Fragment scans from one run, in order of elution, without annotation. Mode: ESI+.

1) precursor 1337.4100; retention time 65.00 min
```text
429.1506|100
355.1273|86
1275.2983|73
1261.1259|57
504.2293|46
341.0680|41
356.1071|33
430.1055|33
281.0488|31
503.1597|30
505.1443|24
357.2047|21
430.9902|21
445.1701|20
417.1924|13
578.4642|13
801.3340|12
1131.7847|11
325.0804|10
371.2198|10
1320.3383|9
1294.9747|9
415.2162|8
464.3388|8
342.1558|8
373.3930|7
474.9357|7
808.8916|7
```

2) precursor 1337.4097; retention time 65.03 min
```text
503.2192|100
355.2053|74
504.2003|63
1274.4563|55
430.1658|53
429.1687|49
1260.4396|47
341.2023|40
281.1717|40
356.1123|34
1319.3510|25
282.1570|21
371.1308|13
772.6498|11
428.2911|10
1302.3568|9
947.2946|9
955.8768|9
725.7887|9
1155.3264|9
1244.7162|8
1164.9739|8
325.0239|8
325.8314|6
1313.4095|6
1037.5571|6
1243.3446|6
1130.7521|5
```

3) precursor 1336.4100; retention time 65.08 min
```text
355.0255|100
429.1157|78
503.1670|51
1273.3718|50
1259.2161|48
341.0306|44
281.0515|21
577.1840|19
369.0802|14
798.9954|13
324.9764|12
445.0809|11
519.2516|11
371.0651|11
1278.2216|10
1260.1022|10
597.3419|9
1318.0658|8
1018.3447|7
1064.8246|5
1243.1019|5
430.1443|5
876.5239|4
681.2041|4
504.1000|4
1021.1204|4
1051.4080|4
326.9486|4
```

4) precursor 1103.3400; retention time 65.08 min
```text
237.0789|100
238.0795|31
239.0758|24
223.0636|6
163.0608|6
240.0772|4
311.0992|4
281.0525|3
355.0732|2
149.0444|2
299.0568|2
855.6044|2
207.0691|2
1024.3033|2
191.8205|2
422.1530|2
864.5864|2
147.0779|2
342.8644|2
551.5334|2
841.8124|2
264.1157|2
890.9243|2
1028.0989|1
224.7736|1
```

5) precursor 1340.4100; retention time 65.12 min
```text
1263.3478|100
431.1085|85
429.0625|63
430.0789|54
355.1623|51
357.1298|49
356.0912|39
281.0349|37
505.2183|36
1277.4445|35
341.0307|33
342.1714|32
578.2397|30
1276.0804|29
359.0948|25
372.0125|25
1262.4904|24
1109.6656|21
1323.0092|20
507.5226|18
283.1791|17
267.0439|13
296.0809|13
432.3138|11
803.1328|10
1226.1704|10
503.1759|9
446.3572|9
```

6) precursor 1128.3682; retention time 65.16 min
```text
1052.2861|100
1084.6860|25
1111.0573|14
841.9730|8
1051.4540|7
1085.7853|6
1068.9734|6
1013.2048|5
1048.3303|5
372.1166|4
238.1765|4
968.7964|4
977.1805|4
401.0831|4
720.6409|4
770.6785|4
1099.6385|4
939.8571|4
864.8743|4
839.7615|3
885.4841|3
793.5177|3
466.4859|2
790.6017|2
1097.3215|2
533.1656|2
565.4515|1
```

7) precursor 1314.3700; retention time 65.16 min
```text
1264.8973|100
1265.5359|34
1266.2952|16
358.3246|15
355.2317|13
1283.3284|12
1155.1558|12
504.7098|10
1272.2605|9
1193.2545|9
1027.3289|8
```

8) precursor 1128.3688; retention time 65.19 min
```text
1051.3439|100
1083.7729|48
429.2794|11
1110.1230|9
1111.1390|9
1106.8242|8
768.8049|7
672.5385|7
1069.9905|6
633.4576|6
1024.2072|6
503.2737|5
785.7006|5
623.4510|4
808.6759|4
841.6251|4
829.4166|4
893.2257|3
639.6935|3
863.3785|3
530.5486|3
659.5377|3
607.3430|3
838.6256|2
996.0516|2
```

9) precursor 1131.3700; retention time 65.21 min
```text
1054.3125|100
832.3986|25
1114.1077|21
577.1736|21
1053.2933|17
1113.0118|16
431.0057|14
355.0818|12
1101.2714|12
755.7892|11
429.1761|9
740.8533|9
1071.2360|8
1088.6292|7
1082.2561|7
564.0201|7
267.1263|7
835.6184|7
934.1102|7
1099.7850|7
249.1085|6
1086.8691|6
931.9091|6
969.8707|5
1039.4985|5
503.9637|5
1056.2311|5
414.9471|5
```

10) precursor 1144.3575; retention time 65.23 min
```text
355.1382|100
429.3046|61
371.1661|57
841.6204|42
341.0786|42
916.9469|31
415.1410|31
281.1401|28
1127.1697|28
1037.3712|26
544.4456|23
297.0382|23
838.7614|22
955.6931|21
845.8302|20
642.7589|20
503.0267|19
1086.4144|18
934.4058|18
445.1276|18
1087.8625|17
991.0372|17
310.9786|16
715.7040|15
1081.1002|13
821.8820|13
563.2008|12
431.1016|12
```

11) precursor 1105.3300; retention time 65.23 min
```text
237.0788|100
239.0755|54
238.0795|45
240.0771|11
163.0597|7
223.0645|7
311.1002|6
241.0718|5
242.2044|4
541.8979|4
238.8409|4
666.5601|4
1088.1052|4
1017.2360|4
227.0406|4
322.2212|4
1009.5431|4
241.9177|3
818.0671|3
330.8762|3
97.0169|3
584.5644|3
591.1746|3
468.2108|3
225.0509|3
```

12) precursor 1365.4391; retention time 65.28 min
```text
1348.5654|100
1222.2644|50
1062.8544|41
1322.5009|32
1307.3380|16
429.0967|14
295.1898|7
```

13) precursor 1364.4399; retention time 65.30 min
```text
812.7820|100
998.8964|68
827.6804|68
1158.6794|66
1346.3564|66
1225.1649|65
1110.5736|54
980.0240|33
1334.3247|31
507.0536|29
815.1055|27
1300.7949|23
```

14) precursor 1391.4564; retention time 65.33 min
```text
1331.3119|100
1334.1283|96
1374.3755|86
1348.3484|79
1259.1580|66
852.4624|52
829.2736|48
964.9719|47
1040.3060|35
835.3201|16
```

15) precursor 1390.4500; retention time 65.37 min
```text
1372.2642|100
1332.9811|40
1218.1583|31
1172.8457|31
1110.1849|26
1191.9124|25
1374.0818|22
1262.0734|22
1198.2432|21
1301.8258|19
1052.5842|18
1354.0842|17
735.5338|17
1330.5062|16
838.6532|15
807.4746|14
635.5325|14
1328.3076|13
1162.2651|13
1326.2473|13
547.3223|13
1025.4186|12
1276.2526|11
633.1496|10
707.5126|9
1100.9894|9
1170.4677|9
1009.8406|8
```

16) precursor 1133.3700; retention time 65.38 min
```text
1115.3016|100
1116.2046|51
1056.4719|41
237.0838|36
826.9241|33
835.8119|25
355.1353|25
1055.7295|23
445.1117|21
826.0109|21
1034.0592|20
356.1732|20
824.8336|19
1073.0317|17
1038.1339|17
446.0275|16
1038.8535|15
812.7417|14
823.8105|14
896.8239|14
1098.1313|14
1016.2384|14
1087.9591|14
744.1427|14
1075.6160|13
521.0191|13
1117.1134|13
1089.9890|13
```

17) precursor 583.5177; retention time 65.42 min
```text
285.2695|100
327.2234|90
267.1839|86
565.5443|41
523.4834|39
520.5709|21
525.5360|15
269.2495|13
566.5902|13
538.6736|8
555.4863|7
395.3460|6
495.2759|6
537.9211|6
319.3604|6
211.1478|5
435.4873|5
175.1413|5
541.5796|5
394.4079|4
177.1661|4
225.1068|4
409.3777|4
299.2496|4
235.1552|4
509.3029|4
137.0530|4
372.1822|4
```

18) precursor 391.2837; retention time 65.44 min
```text
279.1377|100
148.9807|98
113.1024|33
260.9845|20
166.9577|18
373.3101|9
374.3485|2
233.2145|2
331.2891|2
333.3123|2
280.1295|1
372.3856|1
123.0559|1
277.2245|1
251.2548|1
```

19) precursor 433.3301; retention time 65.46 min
```text
289.0916|100
275.1277|91
141.0602|72
127.0780|64
320.8935|46
322.9026|34
85.1070|33
293.1420|33
307.1395|29
415.3909|20
148.9399|19
99.0166|15
345.0165|12
318.9415|6
210.8563|6
274.1329|5
416.2690|5
208.8849|4
343.0014|4
322.0401|4
388.2971|4
370.2502|3
397.2918|3
344.0945|3
414.4208|2
387.3263|2
290.0563|2
323.8916|2
```

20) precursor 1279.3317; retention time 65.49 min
```text
371.1396|100
446.2505|80
429.1426|73
355.0437|66
341.0350|57
1262.2689|43
431.1415|42
372.0482|41
281.1316|39
342.2112|39
445.2179|38
325.0350|37
357.2194|36
282.0555|30
763.1288|30
1167.8761|20
283.2422|17
960.0695|16
417.1714|16
579.1078|16
447.3196|15
1206.1636|13
671.7887|12
995.8138|11
505.1789|10
343.0212|9
593.8497|8
416.0744|8
```

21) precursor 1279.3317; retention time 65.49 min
```text
355.1010|100
429.1411|89
371.1761|76
445.1411|65
341.0477|46
430.1867|38
281.1098|31
356.1515|31
504.0312|26
341.9969|26
503.1503|24
266.9619|20
1261.1614|19
297.9521|12
416.1950|11
547.4415|11
593.3138|10
325.0620|10
519.3993|10
728.7560|10
357.0248|9
446.1849|8
326.8852|8
971.8610|7
506.1538|7
667.2452|7
783.7203|6
838.9462|6
```

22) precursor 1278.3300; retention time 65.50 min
```text
429.0278|100
355.0755|96
445.1302|70
371.1125|59
341.0740|37
503.1416|28
280.9975|23
519.1469|21
1260.1654|15
324.9357|15
1238.3344|11
326.9921|8
1132.3323|8
1269.2424|7
1223.7584|6
1218.7875|6
831.4948|6
1236.2478|6
1088.9176|6
1023.9857|6
266.9346|6
851.9967|6
1218.0746|6
415.0956|5
725.8467|5
488.3069|5
1244.2388|5
1134.2283|4
```

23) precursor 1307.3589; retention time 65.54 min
```text
1289.3674|100
445.1804|72
429.1473|57
355.0514|45
1307.3499|45
371.2010|43
446.1832|31
341.0298|30
1275.2195|29
267.9522|29
1231.9999|23
372.0379|22
1270.2418|22
1278.2473|20
1246.6594|19
430.2412|19
1063.9415|17
1127.5232|17
1035.2333|17
1290.2316|16
890.3278|15
725.8584|15
879.8694|15
696.5837|15
1200.2693|15
1057.1034|14
1244.1522|14
923.0562|14
```

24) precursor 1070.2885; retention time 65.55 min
```text
237.0506|100
238.0297|33
311.0774|19
355.0562|17
356.0577|10
429.0900|10
371.0569|9
445.1301|8
385.1285|7
341.0756|6
372.1881|6
682.2558|6
756.2972|5
430.1166|5
312.1517|5
459.1281|5
386.1769|5
533.1711|5
281.1333|5
446.1520|5
608.2023|4
503.2335|4
607.2417|4
681.2521|4
1039.3757|4
266.9746|4
504.1880|4
460.1586|4
```

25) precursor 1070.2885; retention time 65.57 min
```text
236.9707|100
355.0361|20
311.0144|18
429.0290|15
371.0140|11
459.0615|9
445.0223|8
607.1519|8
385.0550|8
340.9333|8
681.2253|8
755.1678|7
280.9490|7
533.1033|6
503.0409|6
266.9276|5
1038.2601|4
519.0960|4
1037.2579|2
325.0125|2
250.8920|1
577.0334|1
```

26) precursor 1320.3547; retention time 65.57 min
```text
1303.4994|100
508.2747|31
1051.9838|29
1170.2773|26
1178.2107|26
1261.2426|24
1024.3958|23
1278.4452|21
1175.2451|14
1194.1021|13
536.1680|13
1289.9154|12
1020.9065|11
875.8942|10
846.3534|10
1114.3583|9
673.3818|9
857.4673|8
883.7112|7
1285.1219|7
1305.1533|6
897.6790|5
1033.9984|4
```

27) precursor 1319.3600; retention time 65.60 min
```text
1275.5374|100
1301.6543|85
1006.0841|56
1052.4220|51
1245.5415|51
804.2549|50
606.6566|50
1259.3110|46
799.7014|34
1107.9700|31
772.7594|30
635.7157|30
561.4776|29
485.5107|28
340.9066|27
870.0472|27
1010.4705|25
649.5204|24
886.7917|21
639.1645|20
942.1328|17
591.3958|14
411.1537|14
1072.5593|14
842.8705|13
1284.9000|13
1055.2585|13
449.2673|10
```

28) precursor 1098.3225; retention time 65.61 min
```text
1080.9337|100
237.0491|64
835.7162|45
781.9822|38
905.0770|38
937.4218|33
1082.0182|33
812.7145|33
1018.0544|31
1054.2430|25
1083.0437|24
912.9692|23
761.4657|22
445.9627|22
1037.2946|22
1067.8586|19
756.6289|19
415.0997|18
1023.8689|17
1022.3844|17
516.4615|17
900.5859|16
1045.2025|16
745.7485|14
489.9663|14
474.9439|14
1056.8910|14
996.2057|14
```

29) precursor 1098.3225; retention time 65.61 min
```text
1080.2198|100
237.1418|36
1038.4637|36
1081.1780|30
966.9076|29
341.1490|26
371.0754|24
503.1508|21
653.2430|20
627.4935|18
489.4248|18
759.0227|17
281.0049|17
1021.4769|16
1016.2197|16
824.4607|16
929.4785|15
946.3760|15
1006.9650|14
845.4694|14
1039.3632|14
583.6933|14
770.8826|14
651.5439|13
800.0261|13
883.8318|12
951.2203|12
940.0288|12
```

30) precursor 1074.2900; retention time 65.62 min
```text
237.0790|100
238.0794|36
239.0755|34
223.0634|11
240.0775|6
224.0629|5
225.0439|3
149.0443|3
225.0573|3
163.0593|2
287.0029|2
817.3368|2
215.0601|2
450.2711|2
746.2028|2
868.2175|2
567.2696|2
155.1690|2
208.2556|2
376.3195|2
165.0566|1
```

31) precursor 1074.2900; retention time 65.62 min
```text
237.0578|100
238.0451|66
239.0804|64
311.1431|16
240.0836|15
373.1063|13
431.2432|13
312.1082|12
313.1364|12
357.0485|11
355.1507|11
356.1103|11
430.1285|10
282.0080|9
683.3210|9
610.2641|9
372.1945|9
371.1220|9
341.0826|9
281.1429|8
609.2178|8
685.3584|7
759.3618|7
266.9835|7
429.1588|7
342.0659|7
446.2993|7
1042.3212|7
```

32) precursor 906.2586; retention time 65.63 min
```text
355.0704|100
359.0291|82
221.0846|62
341.0184|59
149.0451|48
299.0622|46
225.0432|42
281.0516|38
285.0100|31
239.0952|29
429.0893|29
415.0372|17
400.9853|14
167.0555|10
344.9769|10
418.9961|7
266.9992|6
475.0042|5
295.1032|4
207.0326|4
147.0658|4
209.0116|3
324.9867|2
326.9660|2
489.0578|2
342.9972|2
373.0818|2
227.0222|2
```

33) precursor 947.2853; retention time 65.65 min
```text
883.7625|100
928.8126|97
937.9160|80
929.5900|67
889.8143|62
837.9216|58
888.9075|50
930.4451|46
828.5967|44
696.2924|43
887.8862|42
690.5848|39
323.2270|38
409.3751|35
803.7336|32
619.5878|29
899.6510|29
872.6102|28
838.9054|26
822.5748|24
859.8146|24
492.5406|24
601.6262|22
882.0048|21
886.8445|21
742.3168|20
624.6471|20
476.6715|19
```

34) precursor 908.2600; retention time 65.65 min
```text
355.0700|100
149.0449|89
221.0843|88
359.0288|84
225.0429|63
341.0180|60
299.0618|58
357.0679|54
281.0511|52
356.0705|50
239.0949|48
361.0263|47
360.0294|45
285.0097|42
343.0164|32
342.0187|29
431.0870|23
222.0843|23
429.0891|22
300.0624|18
167.0554|17
301.0590|17
430.0897|15
223.0807|15
283.0485|15
226.0431|14
282.0514|14
415.0364|14
```

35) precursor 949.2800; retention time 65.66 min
```text
864.8320|100
931.8162|71
389.2103|64
890.8196|54
305.9839|49
931.0459|49
674.6475|48
871.9425|43
851.9021|41
915.0315|39
785.0217|39
769.5680|37
891.8859|36
693.4601|36
607.1088|35
666.5321|32
906.5596|32
708.6396|31
662.6265|29
558.3580|29
312.2914|26
628.6949|26
704.0483|26
221.0762|24
691.6677|24
529.4106|23
913.7249|23
204.9975|22
```

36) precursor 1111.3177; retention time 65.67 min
```text
1092.9657|100
839.8973|88
768.9696|76
982.0000|68
1093.9908|57
506.6940|47
430.1490|42
823.7046|41
1026.0460|38
1037.1954|37
1030.8655|36
935.9720|33
688.0373|31
845.8115|31
1065.9910|30
1080.8104|30
1035.0081|30
638.1992|29
614.7745|29
975.8890|29
1051.9733|28
1049.9302|28
837.9607|28
824.8143|28
1032.2578|27
1081.6001|27
1054.0441|26
684.2676|24
```

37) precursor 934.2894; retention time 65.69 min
```text
429.1281|100
915.8805|72
355.1531|71
871.9199|51
341.0087|46
916.5074|42
872.9841|41
852.8713|25
576.9485|23
785.2789|22
781.4437|20
815.6094|19
889.4993|18
307.2726|17
838.9709|17
561.5978|16
757.8176|14
633.5898|14
749.9674|14
755.5629|13
682.4823|12
810.7382|12
813.3049|10
289.2832|10
827.0887|9
617.4476|9
320.2671|6
549.0702|5
```

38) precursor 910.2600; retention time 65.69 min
```text
357.0674|100
361.0259|89
221.0841|88
149.0448|86
355.0697|72
359.0296|63
225.0429|62
343.0157|61
356.0703|59
299.0618|48
341.0173|48
360.0288|47
223.0803|45
301.0588|45
285.0096|43
239.0948|40
281.0514|35
431.0880|35
222.0844|34
358.0686|31
283.0490|29
342.0182|28
362.0255|28
287.0066|28
151.0416|27
227.0381|25
300.0617|25
167.0551|25
```

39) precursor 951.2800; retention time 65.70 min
```text
891.9321|100
891.3279|93
908.4243|92
281.1835|90
237.1447|85
833.7174|80
445.1849|75
858.0463|75
841.9639|65
327.0946|61
728.4486|60
319.8864|56
340.9663|56
863.8282|55
866.7920|53
892.9457|49
522.1783|48
390.3590|48
429.0453|46
919.6698|40
915.8152|39
339.9989|28
264.9030|28
518.9435|22
```

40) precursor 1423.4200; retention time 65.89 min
```text
426.4015|100
1024.9548|88
1321.6351|73
576.5396|45
1405.2111|41
563.0007|38
1390.4750|36
547.7241|34
574.4297|32
847.7319|23
```

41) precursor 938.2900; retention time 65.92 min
```text
920.7000|100
820.7378|52
305.9474|49
919.8524|39
878.6104|37
902.7161|33
879.7914|22
836.7156|22
602.2596|19
821.6989|18
822.8922|18
306.8746|14
430.1163|13
881.3771|13
760.7668|13
475.4599|12
653.5270|12
593.4464|12
271.9888|11
640.8054|11
755.8719|10
601.4518|9
884.5847|9
665.5624|9
861.8209|9
818.7144|9
356.2206|8
520.1597|8
```

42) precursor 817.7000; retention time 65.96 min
```text
184.0239|100
184.9930|24
799.8002|20
798.8661|6
186.0526|5
676.7490|1
757.7811|1
```

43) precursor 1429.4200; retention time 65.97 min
```text
1371.0320|100
1412.2821|93
1386.1710|46
851.4088|21
```

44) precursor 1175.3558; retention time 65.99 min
```text
237.0790|100
238.0795|21
239.0761|12
223.0634|8
163.0607|6
311.0975|6
225.0433|4
149.0447|2
224.0632|2
221.0844|2
890.8951|1
312.0976|1
352.2943|1
668.5562|1
598.5317|1
204.9148|1
356.8744|1
580.7449|1
354.1921|1
657.6249|1
207.0661|1
784.1579|1
194.0029|1
668.1517|1
890.6821|1
282.0507|1
577.4392|1
665.5172|1
```

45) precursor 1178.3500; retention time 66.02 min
```text
237.0790|100
238.0798|34
239.0757|34
223.0638|8
163.0603|7
240.0771|6
311.0990|5
149.0447|4
225.0527|3
221.0843|3
313.0961|2
312.0978|2
355.0777|2
300.0602|2
207.0305|2
281.0500|2
165.0571|1
224.0625|1
422.6735|1
553.3067|1
1171.9543|1
551.3778|1
654.6279|1
463.8506|1
521.2653|1
227.0371|1
123.1224|1
109.0327|1
```

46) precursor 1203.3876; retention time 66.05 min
```text
1126.2833|100
1125.4668|21
838.8093|11
798.3181|9
1143.2877|8
1144.7926|8
1184.9148|7
1004.5278|6
1014.1262|6
593.3616|6
704.1949|6
607.5532|5
636.6166|5
1009.4391|5
1059.9177|5
904.1821|4
1122.3259|4
1140.2466|4
1050.0969|4
800.9191|3
933.1503|3
859.4594|3
837.2515|3
936.1378|3
884.7246|3
830.3887|3
429.1000|3
722.6393|2
```

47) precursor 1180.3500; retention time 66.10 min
```text
237.0790|100
239.0757|52
238.0798|46
240.0774|9
223.0635|6
163.0601|6
225.0603|5
311.0988|4
241.0712|4
224.0620|4
421.2840|3
423.7841|3
765.9808|2
175.1146|2
149.0448|2
572.8937|2
218.7978|2
546.5020|2
1037.1838|2
272.9413|2
346.6743|2
398.6912|2
253.3055|2
846.3026|2
654.1765|2
185.8548|2
327.3430|2
103.9671|2
```

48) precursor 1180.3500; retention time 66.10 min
```text
1131.2450|100
1129.7618|4
1131.9524|3
909.2997|2
907.3538|1
908.3195|1
```

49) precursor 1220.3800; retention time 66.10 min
```text
1202.3281|100
355.1086|28
1174.3914|21
1078.7856|19
1203.4309|19
813.8567|18
1162.9741|17
585.1948|16
1188.5508|15
341.0186|15
1079.7133|14
940.2776|14
1139.4135|13
1111.8837|13
1158.2257|13
1160.8817|12
972.7632|11
431.3195|11
838.9425|10
660.7576|10
1164.3683|9
1189.5024|5
1193.5005|3
641.5042|3
846.8219|3
```

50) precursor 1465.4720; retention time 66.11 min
```text
1406.8652|100
1448.4608|65
1186.6207|44
927.0625|40
844.2839|34
901.8926|30
869.6509|23
889.5852|22
747.7217|20
734.7456|19
873.2389|19
1162.9437|18
875.7155|17
1434.0950|13
874.7393|4
```

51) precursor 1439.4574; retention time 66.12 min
```text
1379.6332|100
659.4081|99
1423.2621|94
1421.4905|94
1062.9460|69
348.2740|65
1358.0815|57
1373.5636|53
1307.7340|46
577.9072|44
1060.0852|40
1135.4919|40
1393.1765|38
1402.9279|32
683.4594|24
940.3148|17
```

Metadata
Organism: Mus musculus
MS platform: LTQ Orbitrap Velos
Study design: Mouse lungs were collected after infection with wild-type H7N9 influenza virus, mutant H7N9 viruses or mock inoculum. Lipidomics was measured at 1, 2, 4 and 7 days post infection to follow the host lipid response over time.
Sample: method: lipidomics LC-MS/MS positive mode, LTQ Orbitrap Velos; time: 7 days; material: lung
Project: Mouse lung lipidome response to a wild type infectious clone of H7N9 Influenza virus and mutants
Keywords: omics, lipidomics, H7N9
MassIVE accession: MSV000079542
